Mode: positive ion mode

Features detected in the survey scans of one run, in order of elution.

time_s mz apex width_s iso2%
190 204.105 3.7e3 2 -
191 273.955 4.9e3 6 -
191 394.202 3.9e3 3 -
191 304.211 8.4e3 2 -
192 188.069 4.3e3 4 -
192 534.549 6.1e3 2 -
193 534.301 4.8e3 2 -
193 218.974 4.2e3 10 -
194 272.933 8.4e3 33 -
194 394.196 4.3e3 2 -
195 304.210 8.4e3 2 -
195 645.594 6.8e3 2 -
195 645.342 4.2e3 3 -
196 622.348 1.3e4 1 -
196 427.884 6.8e3 2 -
196 633.340 6.3e3 2 -
196 641.318 6.2e3 1 -
196 259.203 2.1e4 2 -
196 632.342 5.4e3 2 -
196 632.096 4.1e3 2 -
196 203.063 1.0e4 4 -
196 273.955 5.0e3 3 -
197 737.703 7.5e3 3 -
197 553.783 1.5e4 3 -
197 553.531 1.2e4 3 -
197 231.907 6.1e3 12 -
197 257.975 4.4e3 3 -
197 256.168 4.6e3 2 -
198 299.108 2.2e4 2 -
198 236.999 5.6e3 11 -
198 315.076 4.4e3 2 -
198 406.651 9.4e3 2 -
199 910.050 5.0e3 4 -
199 732.839 4.7e3 2 -
199 732.586 4.6e3 2 -
199 744.868 7.9e3 3 -
199 744.677 7.3e3 2 -
199 819.048 7.2e3 3 -
199 910.163 4.6e3 4 -
199 869.813 6.9e3 2 -
199 725.010 6.9e3 2 -
199 870.009 6.7e3 2 -
199 869.609 6.4e3 2 -
199 766.698 5.5e3 3 -
199 724.844 5.3e3 2 -
199 909.939 4.9e3 4 -
199 870.212 4.6e3 3 -
199 848.267 3.9e3 4 -
200 650.981 2.4e4 3 -
200 769.521 2.4e4 4 -
200 940.182 1.7e4 5 -
200 185.114 1.4e4 3 -
200 705.560 1.3e4 3 -
200 769.703 1.0e4 2 -
200 819.348 4.6e3 2 -
200 906.098 4.0e3 4 -
200 714.062 3.8e3 4 -
200 939.741 1.9e4 4 -
200 939.626 1.1e4 5 -
200 849.759 7.1e3 2 -
200 944.176 5.7e3 5 -
200 849.966 5.7e3 5 -
200 944.066 5.4e3 4 -
200 848.159 4.7e3 2 -
200 771.248 4.5e3 3 -
200 940.515 4.3e3 6 -
200 943.950 3.7e3 3 -
200 664.742 3.7e3 2 -
200 651.130 1.8e4 3 -
200 846.466 1.0e4 3 -
200 772.695 6.5e3 4 -
200 830.590 6.4e3 4 -
200 713.951 4.0e3 3 -
201 939.852 2.1e4 4 -
201 858.414 1.2e4 3 -
201 858.610 1.1e4 2 -
201 715.510 9.1e3 2 -
201 715.342 8.3e3 3 -
201 905.917 4.9e3 4 -
201 859.008 4.0e3 2 -
201 944.401 3.6e3 5 -
201 240.150 2.0e4 2 -
201 858.214 8.6e3 2 -
201 858.810 7.4e3 2 -
201 940.069 1.9e4 6 -
201 940.404 7.0e3 4 -
201 694.166 6.2e3 3 -
201 832.598 6.2e3 3 -
201 833.200 5.2e3 2 -
201 832.797 9.2e3 2 -
201 832.996 8.6e3 2 -
201 272.936 7.5e3 1 -
201 536.281 5.8e3 2 -
201 694.004 5.6e3 2 -
201 849.860 5.1e3 3 -
202 711.867 5.3e3 2 -
202 942.393 9.6e3 2 -
202 594.295 9.3e3 3 -
202 594.545 1.0e4 3 -
202 641.247 5.6e3 2 -
